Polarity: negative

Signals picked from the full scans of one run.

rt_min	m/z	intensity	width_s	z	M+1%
1.43	173.045	3.2e6	3	-	-
1.43	219.077	3.0e6	4	-	-
1.43	316.531	3.0e6	5	2	25
1.43	231.044	2.9e6	3	-	-
1.43	407.167	2.9e6	4	-	-
1.43	381.130	2.8e6	3	-	-
1.43	187.024	2.8e6	3	-	-
1.43	202.035	2.7e6	5	-	-
1.43	406.183	2.6e6	4	-	-
1.43	212.056	2.4e6	4	-	-
1.43	145.050	2.4e6	4	-	-
1.43	341.146	2.4e6	4	-	-
1.43	260.078	2.4e6	3	-	-
1.43	633.086	2.3e6	4	-	-
1.43	385.136	2.2e6	3	-	-
1.43	125.023	2.2e6	3	-	-
1.43	85.028	2.2e6	12	-	-
1.43	214.017	2.2e6	2	-	-
1.43	160.007	2.1e6	3	-	-
1.43	392.113	2.1e6	3	-	-
1.43	360.984	2.1e6	3	-	-
1.43	689.087	2.0e6	3	-	-
1.43	433.158	2.0e6	3	-	-
1.43	182.045	2.0e6	3	-	-
1.43	298.070	2.0e6	2	-	-
1.43	270.146	1.9e6	3	-	-
1.43	444.173	1.9e6	3	-	-
1.43	247.039	1.9e6	4	-	-
1.43	218.012	1.8e6	3	-	-
1.43	527.112	1.8e6	3	-	-
1.43	681.177	1.8e6	3	-	-
1.43	475.167	1.8e6	3	-	-
1.43	230.067	1.7e6	4	-	-
1.43	248.023	1.6e6	3	-	-
1.43	218.067	1.6e6	15	-	-
1.43	372.105	1.6e6	3	-	-
1.43	344.109	1.6e6	5	-	-
1.43	389.168	1.5e6	5	-	-
1.43	504.146	1.5e6	2	-	-
1.43	206.057	1.5e6	4	-	-
1.43	275.023	1.5e6	2	-	-
1.43	263.071	1.4e6	9	-	-
1.43	637.187	1.4e6	3	-	-
1.43	705.219	1.3e6	3	-	-
1.43	303.083	1.3e6	5	-	-
1.43	127.039	1.3e6	4	-	-
1.43	431.178	1.3e6	4	-	-
1.43	244.082	1.3e6	3	-	-
1.43	263.023	1.3e6	2	-	-
1.43	404.113	1.3e6	2	-	-
1.43	306.120	1.3e6	2	-	-
1.43	346.125	1.3e6	4	-	-
1.43	214.108	1.2e6	4	-	-
1.43	254.067	1.2e6	3	-	-
1.43	459.137	1.2e6	5	-	-
1.43	216.087	1.2e6	5	-	-
1.43	290.071	1.2e6	3	-	-
1.43	316.039	1.2e6	3	-	-
1.43	116.017	1.2e6	5	-	-
1.43	100.039	1.1e6	4	-	-
1.43	262.039	1.1e6	4	-	-
1.43	140.034	1.1e6	6	-	-
1.43	112.936	1.0e6	6	-	-
1.43	453.075	1.0e6	2	-	-
1.43	228.051	1.0e6	8	-	-
1.43	258.008	1.0e6	2	-	-
1.43	366.014	9.6e5	3	-	-
1.43	273.109	9.4e5	8	-	-
1.43	445.157	9.3e5	5	-	-
1.43	447.209	9.2e5	10	-	-
1.43	547.119	8.8e5	2	-	-
1.43	283.141	8.8e5	4	-	-
1.43	242.067	8.8e5	9	-	-
1.43	214.072	8.7e5	4	-	-
1.43	212.104	8.6e5	4	-	-
1.44	610.059	6.5e6	4	-	-
1.44	142.050	4.7e6	9	-	-
1.44	611.041	4.6e6	3	1	19
1.44	324.037	4.0e6	4	-	-
1.44	260.041	4.0e6	3	-	-
1.44	300.022	3.1e6	3	-	-
1.44	246.062	3.0e6	6	-	-
1.44	634.068	2.9e6	3	-	-
1.44	266.089	2.6e6	5	-	-
1.44	261.055	2.5e6	3	-	-
1.44	168.980	2.4e6	15	-	-
1.44	211.001	2.4e6	4	-	-
1.44	457.537	1.9e6	6	-	-
1.44	159.924	1.8e6	3	-	-
1.44	463.205	1.8e6	7	-	-
1.44	429.064	1.7e6	3	-	-
1.44	273.952	1.7e6	2	-	-
1.44	279.018	1.6e6	2	-	-
1.44	232.082	1.6e6	3	-	-
1.44	375.984	1.5e6	4	-	-
1.44	629.052	1.5e6	3	-	-
1.44	245.078	1.5e6	5	-	-
1.44	320.128	1.5e6	7	-	-
1.44	272.078	1.5e6	5	-	-
1.44	356.059	1.4e6	2	-	-
1.44	404.077	1.3e6	4	-	-
1.44	80.964	1.3e6	5	-	-
1.44	260.024	1.3e6	4	-	-
1.44	324.120	1.2e6	5	-	-
1.44	274.130	1.2e6	5	-	-
1.44	433.194	1.2e6	8	-	-
1.44	192.033	1.1e6	6	-	-
1.44	396.108	1.0e6	4	-	-
1.44	436.103	9.6e5	6	-	-
1.44	357.141	9.3e5	6	-	-
1.44	143.118	9.1e5	8	-	-
1.44	563.122	9.0e5	2	-	-
1.44	499.016	8.8e5	4	-	-
1.44	809.235	8.6e5	4	-	-
1.45	302.066	2.6e6	17	-	-
1.45	138.970	1.8e6	10	-	-
1.45	275.089	1.4e6	17	-	-
1.45	267.099	1.1e6	13	-	-
1.45	287.034	9.1e5	9	-	-
1.46	507.230	3.7e6	7	1	24
1.46	601.210	1.9e6	5	-	-
1.46	746.357	1.8e6	3	-	-
1.46	169.098	1.4e6	14	-	-
1.46	328.151	1.3e6	5	-	-
1.46	213.007	9.5e5	14	-	-
1.46	457.046	9.5e5	5	-	-
1.47	373.173	5.7e6	8	1	20
1.47	294.110	1.4e6	5	-	-
1.47	167.082	1.4e6	7	-	-
1.47	314.172	1.3e6	5	-	-
1.47	264.055	1.1e6	5	-	-
1.47	331.151	9.3e5	20	-	-
1.47	251.104	2.7e6	4	-	-
1.48	287.125	3.7e6	7	-	-
1.48	336.043	3.2e6	9	-	-
1.48	271.094	2.7e6	11	-	-
1.49	419.178	3.7e6	5	1	18
1.49	673.093	3.4e6	7	1	27
1.49	497.101	3.3e6	7	-	-
1.49	422.186	2.3e6	14	1	27
1.49	298.152	1.7e6	4	-	-
1.49	628.069	1.4e6	7	-	-
1.49	210.124	1.3e6	4	-	-
1.49	291.099	1.1e6	5	-	-
1.49	469.544	8.6e5	4	-	-
1.50	244.076	1.2e6	6	-	-
1.50	278.981	1.2e6	17	-	-
1.51	476.152	6.5e6	20	1	22
1.51	215.140	5.9e6	4	-	-
1.51	548.103	5.0e6	5	1	20
1.51	118.022	4.1e6	23	-	-
1.51	780.284	1.7e6	10	1	39
1.51	257.034	1.7e6	34	-	-
1.51	359.193	1.3e6	10	-	-
1.51	256.130	1.2e6	21	-	-
1.51	189.040	8.9e5	6	-	-
1.51	182.996	8.7e5	8	-	-
1.51	180.066	5.8e6	10	-	-
1.51	131.034	4.5e6	7	-	-
1.51	175.024	1.7e6	13	-	-
1.51	355.199	1.3e6	8	-	-
1.51	549.242	1.1e6	9	-	-
1.51	561.116	8.5e5	7	-	-
1.52	288.120	2.2e6	17	-	-
1.53	363.120	1.4e6	5	-	-
1.53	477.541	1.3e6	7	-	-
1.53	304.034	1.2e6	14	-	-
1.54	343.199	1.6e6	11	-	-
1.55	194.996	4.9e6	33	-	-
1.55	163.947	3.0e6	9	-	-
1.55	282.110	2.1e6	9	-	-
1.55	291.146	1.3e6	6	-	-
1.55	542.163	8.8e5	3	-	-
1.55	243.135	8.7e5	10	-	-
1.57	216.944	3.3e6	21	-	-
1.57	292.130	2.6e6	4	-	-
1.57	548.221	2.1e6	4	-	-
1.57	244.046	1.9e6	11	-	-
1.57	196.885	9.7e5	20	-	-
1.57	281.114	9.6e5	6	-	-
1.58	207.931	2.4e6	13	-	-
1.58	265.094	9.9e5	20	-	-
1.59	265.120	1.6e6	6	-	-
1.59	295.094	1.5e6	8	-	-
1.60	344.183	2.3e6	5	-	-
1.62	279.099	4.7e6	4	1	15
1.63	144.923	4.6e6	60	-	-
1.63	470.273	1.0e6	3	-	-
1.63	746.358	1.9e6	7	1	33
1.63	449.087	9.9e5	7	-	-
1.64	196.028	1.9e6	9	-	-
1.64	348.123	1.4e6	4	-	-
1.64	342.131	1.1e6	7	-	-
1.64	416.215	1.0e6	8	-	-
1.65	363.178	3.5e6	16	-	-
1.65	289.141	2.1e6	7	-	-
1.65	357.214	1.2e6	17	-	-
1.65	273.146	1.2e6	16	-	-
1.65	388.082	8.5e5	7	-	-
1.66	169.102	5.5e6	7	-	-
